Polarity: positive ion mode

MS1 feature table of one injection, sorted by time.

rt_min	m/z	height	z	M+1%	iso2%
12.94	101.231	5.5e0	-	-	-
12.96	142.987	2.8e1	-	-	-
12.96	154.964	2.1e1	-	-	-
12.98	391.281	1.7e1	-	-	-
12.98	108.515	1.7e1	-	-	-
12.98	183.964	1.1e1	-	-	-
12.98	468.374	8.1e0	-	-	-
12.99	114.960	2.0e1	-	-	-
13.01	144.959	1.2e1	-	-	-
13.01	124.961	1.1e1	-	-	-
13.01	172.987	9.1e0	-	-	-
13.01	109.966	8.1e0	-	-	-
13.03	110.015	9.1e0	-	-	-
13.03	109.509	8.7e0	-	-	-
13.03	223.057	8.1e0	-	-	-
13.03	410.333	8.1e0	-	-	-
13.03	396.323	5.1e0	-	-	-
13.04	245.877	3.0e1	-	-	-
13.04	440.351	1.1e1	-	-	-
13.04	201.973	8.1e0	-	-	-
13.06	112.518	1.8e1	-	-	-
13.08	291.886	1.9e1	-	-	-
13.08	112.959	1.1e1	-	-	-
13.09	250.861	2.3e1	-	-	-
13.09	678.485	1.7e1	-	-	-
13.09	244.883	1.6e1	-	-	-
13.09	174.956	1.2e1	-	-	-
13.09	256.915	1.1e1	-	-	-
13.09	125.967	9.1e0	-	-	-
13.09	199.180	4.1e0	-	-	-
13.11	100.927	1.0e1	-	-	-
13.11	188.973	7.1e0	-	-	-
13.11	106.514	4.1e0	-	-	-
13.13	101.072	3.0e1	-	-	-
13.13	484.374	1.1e1	-	-	-
13.13	614.476	1.0e1	-	-	-
13.13	171.149	9.1e0	-	-	-
13.13	172.990	7.1e0	-	-	-
13.15	187.923	2.2e1	-	-	-
13.15	119.958	1.7e1	-	-	-
